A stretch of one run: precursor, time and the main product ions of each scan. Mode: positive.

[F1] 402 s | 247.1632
m/z (Th);rel. int.
97.1326;0.042
124.0862;1.000
125.0898;0.096
131.0831;0.106
148.1136;0.038
165.1118;0.071
189.1237;0.054
206.1389;0.260
247.1625;0.474

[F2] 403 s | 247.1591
m/z (Th);rel. int.
122.0688;0.087
124.0873;1.000
165.1144;0.129
181.9402;0.056
206.1312;0.091
247.1573;0.245

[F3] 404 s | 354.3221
m/z (Th);rel. int.
79.0220;0.099
129.0675;0.105
146.9425;0.120
149.0927;0.102
251.2208;0.160
295.2790;0.193
329.3879;0.199
331.3006;1.000
331.7119;0.117
349.3100;0.241

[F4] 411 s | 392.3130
m/z (Th);rel. int.
94.9876;0.059
164.9308;0.076
197.9459;0.111
220.1715;0.102
234.1869;0.119
238.1769;0.041
250.1825;0.167
259.8232;0.106
262.1796;1.000
262.2225;0.085
263.0569;0.046
290.1945;0.072
309.1823;0.059
390.0424;0.063
392.3145;0.657

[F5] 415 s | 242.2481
m/z (Th);rel. int.
162.1038;0.330
164.7826;0.405
242.2483;1.000

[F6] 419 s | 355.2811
m/z (Th);rel. int.
125.0807;0.120
294.2648;0.102
330.7562;0.120
331.8563;0.074
332.3127;0.124
355.2856;1.000

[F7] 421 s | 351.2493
m/z (Th);rel. int.
97.1032;0.140
231.1449;0.058
231.1963;0.084
231.7437;0.037
305.2442;0.174
351.2521;1.000

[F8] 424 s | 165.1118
m/z (Th);rel. int.
83.0591;0.298
123.0901;0.232
124.0869;0.092
124.1024;0.259
165.1146;1.000

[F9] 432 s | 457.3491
m/z (Th);rel. int.
373.2651;0.029
457.3474;1.000

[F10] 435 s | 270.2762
m/z (Th);rel. int.
97.1012;0.054
229.2315;0.124
231.2687;0.010
270.2773;1.000

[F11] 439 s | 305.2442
m/z (Th);rel. int.
135.1177;1.000
203.1846;0.425
259.9539;0.108
260.3098;0.083
305.2481;0.950

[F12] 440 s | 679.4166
m/z (Th);rel. int.
291.1426;0.074
667.5179;0.057
679.4125;1.000

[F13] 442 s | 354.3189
m/z (Th);rel. int.
75.0269;0.155
97.0445;0.144
121.0627;0.121
147.0847;0.121
313.2921;0.080
314.2922;0.112
319.2954;0.052
328.1911;0.121
331.3011;1.000
331.3825;0.049
333.6990;0.057
340.3264;0.072

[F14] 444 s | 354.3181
m/z (Th);rel. int.
103.0573;0.176
111.0594;0.363
113.0846;0.462
113.1432;0.046
131.0903;0.195
147.0900;0.206
167.1005;0.034
197.1720;0.260
313.2964;0.641
331.3049;1.000
349.3162;0.103
354.3173;0.954

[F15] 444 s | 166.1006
m/z (Th);rel. int.
74.9135;0.072
124.0898;1.000
124.8990;0.088
148.0584;0.142
148.0922;0.150
149.0752;0.341
149.8976;0.039

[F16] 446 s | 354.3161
m/z (Th);rel. int.
75.0270;0.099
77.0081;0.131
95.0147;0.115
99.0623;0.102
101.0409;0.169
103.0571;0.024
117.0738;0.078
127.0990;0.096
131.0901;0.129
202.8735;0.086
313.2805;0.201
313.2886;0.319
313.3008;0.193
316.1421;0.113
321.1101;0.089
331.2998;0.761
354.3140;1.000

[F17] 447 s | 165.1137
m/z (Th);rel. int.
124.0870;0.092
124.1047;0.121
148.0868;0.285
150.0459;0.019
165.1151;1.000

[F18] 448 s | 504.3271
m/z (Th);rel. int.
147.1163;0.102
444.3012;0.092
504.3331;1.000

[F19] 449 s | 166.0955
m/z (Th);rel. int.
96.0816;0.115
124.0855;0.802
125.0700;0.062
126.0724;0.079
166.0979;1.000

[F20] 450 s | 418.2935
m/z (Th);rel. int.
87.0745;0.051
401.2248;0.180
413.7369;0.113
418.2921;1.000

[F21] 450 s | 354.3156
m/z (Th);rel. int.
99.0625;0.114
113.0776;0.128
127.0903;0.306
133.0665;0.111
199.1814;0.120
231.1365;0.170
313.2894;0.136
331.0830;0.150
331.2990;1.000
331.7163;0.045
335.2960;0.128

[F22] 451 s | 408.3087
m/z (Th);rel. int.
81.0197;0.184
94.0244;0.079
95.0330;0.032
108.0419;0.062
122.0583;0.041
136.0746;0.032
138.0524;0.036
150.0872;0.038
164.1086;0.037
166.0789;0.031
178.1195;0.105
180.1003;0.034
206.1528;0.092
220.1643;0.042
221.1731;0.164
222.1820;0.067
236.1620;0.423
250.1774;1.000
266.1737;0.228
362.3006;0.233
406.2914;0.148

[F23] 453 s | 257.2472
m/z (Th);rel. int.
71.0886;0.030
71.1003;0.015
83.0483;0.034
83.0873;0.048
85.1039;0.062
89.0612;0.043
97.0641;0.031
99.0880;0.029
103.0773;0.108
107.0835;0.022
109.1111;0.031
111.0823;0.022
117.0893;0.069
121.1033;0.045
123.1188;0.023
129.0969;0.039
130.0655;0.032
135.1382;0.031
153.1284;0.062
163.1586;0.046
177.1642;0.021
187.1687;0.027
195.1780;0.014
205.1763;0.008
219.2077;0.022
229.2088;0.022
232.8074;0.028
237.2264;0.024
239.2380;0.042
257.2496;1.000

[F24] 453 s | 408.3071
m/z (Th);rel. int.
81.0200;0.220
94.0250;0.090
108.0380;0.090
136.0756;0.070
150.0846;0.083
165.1126;0.149
178.1205;0.053
206.1511;0.101
221.1754;0.119
236.1680;0.088
236.1924;0.095
238.7597;0.079
250.1767;1.000
362.3043;0.101
363.3115;0.046
379.0522;0.069
405.8282;0.093
406.3096;0.159

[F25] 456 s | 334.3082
m/z (Th);rel. int.
93.0734;0.470
95.0884;0.627
112.0756;0.663
135.1175;0.458
163.1612;0.554
179.1465;0.205
210.1814;0.446
264.2253;0.687
268.2541;0.591
317.2743;1.000

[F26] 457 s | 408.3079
m/z (Th);rel. int.
81.0182;0.113
94.0273;0.073
108.0407;0.039
136.0686;0.039
157.0862;0.039
164.1012;0.080
166.0841;0.033
178.1207;0.059
192.1304;0.066
194.1096;0.030
206.1149;0.041
206.1481;0.126
220.1748;0.069
221.1757;0.138
236.1615;0.420
248.1612;0.062
249.1726;0.047
250.1774;1.000
266.1719;0.251
362.2993;0.219

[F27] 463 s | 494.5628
m/z (Th);rel. int.
256.1449;0.203
494.5623;1.000

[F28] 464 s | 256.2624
m/z (Th);rel. int.
70.2699;0.040
90.1379;0.167
94.0736;0.120
110.1043;0.181
256.2603;1.000

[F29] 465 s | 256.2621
m/z (Th);rel. int.
119.2696;0.048
174.1320;0.166
256.2614;1.000

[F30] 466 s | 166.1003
m/z (Th);rel. int.
80.9531;0.076
124.0864;0.423
125.0724;0.146
131.0653;0.072
166.0978;1.000

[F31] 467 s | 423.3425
m/z (Th);rel. int.
374.0757;0.113
419.7583;0.042
421.4217;0.039
423.3430;1.000

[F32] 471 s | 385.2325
m/z (Th);rel. int.
163.9237;0.055
385.2269;1.000

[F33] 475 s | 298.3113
m/z (Th);rel. int.
97.0998;0.456
116.1061;0.511
257.2614;1.000

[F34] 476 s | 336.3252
m/z (Th);rel. int.
95.0827;0.179
111.1181;0.145
123.1147;0.255
128.1099;0.715
133.1033;0.278
137.1332;0.198
156.1411;0.202
166.9335;0.053
221.2408;0.232
223.7970;0.061
226.2155;0.221
227.1613;0.034
235.2043;0.194
238.2078;0.141
250.2268;0.118
266.2427;0.228
301.2951;0.194
302.2863;0.186
319.2943;1.000
319.3212;0.205
324.3964;0.053

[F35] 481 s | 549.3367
m/z (Th);rel. int.
239.7626;0.571
252.8687;0.257
437.2272;1.000

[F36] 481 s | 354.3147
m/z (Th);rel. int.
77.0064;0.128
89.0463;0.076
97.0466;0.126
97.1035;0.113
99.0604;0.163
113.0776;0.072
131.0902;0.091
147.0828;0.234
147.1525;0.043
169.2014;0.132
197.1719;0.061
271.2515;0.089
282.7351;0.076
295.2795;0.093
311.6832;0.132
313.2888;0.150
331.0937;0.093
331.3036;1.000
332.0965;0.046
332.7126;0.033
349.3218;0.210

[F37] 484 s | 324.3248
m/z (Th);rel. int.
109.1069;0.108
125.0965;0.141
128.1072;0.095
135.1127;0.148
145.9490;0.139
153.1224;0.119
169.1933;0.095
212.1976;0.113
238.2502;0.057
289.3007;0.055
324.3257;1.000

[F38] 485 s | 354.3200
m/z (Th);rel. int.
93.0349;0.097
99.0682;0.146
121.0694;0.115
131.0900;0.148
147.0837;0.324
183.1705;0.158
231.1421;0.118
241.1989;0.151
251.2776;0.206
267.2518;0.045
285.2574;0.109
293.9789;0.182
331.2963;1.000
331.3573;0.100
332.3097;0.155
354.3148;0.609

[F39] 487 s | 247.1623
m/z (Th);rel. int.
107.0607;0.042
123.8655;0.032
124.0859;1.000
148.0883;0.161
165.1105;0.086
189.1157;0.078
247.1646;0.346

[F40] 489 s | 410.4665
m/z (Th);rel. int.
92.2636;0.130
407.5556;0.023
410.4648;1.000

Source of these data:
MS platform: Maxis II qTOF
Study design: 3D molecular cartography of a rosemary plant, mapping metabolite distribution across plant zones and organs (leaf, stem, flower). Samples were taken from numbered zones of one plant, with solvent blanks included.
Method: Maxis II qTOF
Run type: blank
Study: Rosmarinus officinalis - Rosemary plant - 3D molecular cartography
